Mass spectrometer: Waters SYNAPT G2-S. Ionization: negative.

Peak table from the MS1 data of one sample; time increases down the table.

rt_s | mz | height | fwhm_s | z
62 | 169.050 | 3.6e2 | 3 | -
62 | 292.050 | 3.1e2 | 25 | -
63 | 248.969 | 1.9e3 | 7 | -
63 | 418.112 | 1.6e3 | 8 | -
63 | 324.076 | 8.4e2 | 5 | -
63 | 145.014 | 7.7e2 | 13 | -
63 | 207.014 | 6.7e2 | 9 | -
63 | 173.082 | 6.6e2 | 4 | -
63 | 615.229 | 6.5e2 | 4 | -
63 | 297.002 | 6.4e2 | 8 | -
63 | 406.961 | 5.2e2 | 4 | -
63 | 390.989 | 5.0e2 | 10 | -
63 | 115.003 | 4.5e2 | 9 | -
63 | 497.105 | 4.4e2 | 3 | -
63 | 315.073 | 4.3e2 | 3 | -
63 | 330.915 | 4.2e2 | 9 | -
63 | 479.047 | 3.3e2 | 4 | -
63 | 308.924 | 2.5e2 | 12 | -
63 | 245.079 | 2.3e2 | 4 | -
63 | 417.038 | 1.8e2 | 5 | -
63 | 184.958 | 1.7e2 | 6 | -
63 | 227.936 | 1.5e2 | 13 | -
64 | 135.030 | 1.9e3 | 7 | -
64 | 204.981 | 1.4e3 | 6 | -
64 | 364.126 | 7.3e2 | 4 | -
64 | 314.021 | 3.8e2 | 10 | -
64 | 228.997 | 2.8e2 | 8 | -
64 | 224.060 | 2.8e2 | 6 | -
64 | 298.024 | 2.5e2 | 7 | -
64 | 270.951 | 1.5e2 | 11 | -
65 | 187.025 | 1.2e3 | 8 | -
65 | 180.067 | 1.1e3 | 5 | -
65 | 382.138 | 8.6e2 | 4 | -
65 | 231.099 | 6.1e2 | 4 | -
65 | 143.035 | 5.9e2 | 6 | -
65 | 218.049 | 3.8e2 | 9 | -
65 | 295.061 | 3.6e2 | 4 | -
65 | 138.019 | 3.0e2 | 8 | -
65 | 266.979 | 2.6e2 | 8 | -
65 | 149.033 | 1.5e2 | 6 | -
66 | 282.006 | 2.4e3 | 5 | -
66 | 477.089 | 1.5e3 | 4 | -
66 | 524.114 | 1.4e3 | 4 | -
66 | 379.974 | 1.4e3 | 6 | -
66 | 296.118 | 1.3e3 | 4 | -
66 | 131.035 | 1.2e3 | 6 | -
66 | 199.007 | 9.9e2 | 6 | -
66 | 297.980 | 7.9e2 | 4 | -
66 | 303.083 | 4.9e2 | 5 | -
66 | 294.975 | 4.9e2 | 8 | -
66 | 301.057 | 4.7e2 | 5 | -
66 | 369.050 | 2.7e2 | 7 | -
68 | 581.174 | 2.2e3 | 5 | 1
68 | 344.041 | 1.8e3 | 5 | -
68 | 317.053 | 1.6e3 | 5 | -
68 | 310.098 | 1.1e3 | 4 | -
68 | 257.028 | 9.9e2 | 4 | -
68 | 190.966 | 7.2e2 | 5 | -
68 | 191.056 | 5.6e2 | 5 | -
68 | 396.055 | 5.3e2 | 6 | -
68 | 679.140 | 3.5e2 | 8 | -
68 | 127.040 | 3.2e2 | 8 | -
68 | 181.016 | 2.6e2 | 6 | -
68 | 389.040 | 1.6e2 | 8 | -
69 | 281.028 | 2.0e3 | 5 | -
69 | 217.035 | 8.6e2 | 5 | -
69 | 199.026 | 6.2e2 | 5 | -
69 | 314.941 | 5.6e2 | 6 | -
69 | 155.034 | 4.3e2 | 7 | -
69 | 225.051 | 3.9e2 | 5 | -
69 | 516.079 | 3.0e2 | 9 | -
69 | 103.040 | 2.9e2 | 9 | -
69 | 240.018 | 2.5e2 | 6 | -
69 | 320.069 | 2.4e2 | 8 | -
70 | 481.072 | 1.8e3 | 8 | -
70 | 250.059 | 1.6e3 | 3 | -
70 | 299.039 | 6.9e2 | 8 | -
70 | 673.096 | 5.4e2 | 6 | -
70 | 100.040 | 4.8e2 | 9 | -
70 | 286.103 | 3.8e2 | 7 | -
70 | 236.970 | 2.4e2 | 11 | -
70 | 294.064 | 2.4e2 | 10 | -
70 | 361.041 | 2.2e2 | 6 | -
70 | 546.102 | 2.1e2 | 10 | -
71 | 206.997 | 2.2e3 | 4 | -
71 | 130.051 | 1.3e3 | 4 | -
71 | 142.051 | 8.9e2 | 5 | -
71 | 286.004 | 7.3e2 | 5 | -
71 | 357.087 | 5.5e2 | 6 | -
71 | 602.245 | 3.1e2 | 5 | -
71 | 300.073 | 2.8e2 | 14 | -
71 | 402.995 | 2.3e2 | 10 | -
71 | 129.055 | 2.1e2 | 6 | -
71 | 173.046 | 1.7e2 | 9 | -
72 | 302.089 | 1.7e3 | 3 | -
72 | 622.082 | 7.3e2 | 4 | -
72 | 282.007 | 6.6e2 | 4 | -
72 | 337.079 | 5.0e2 | 3 | -
72 | 173.987 | 4.5e2 | 9 | -
72 | 365.156 | 3.4e2 | 3 | -
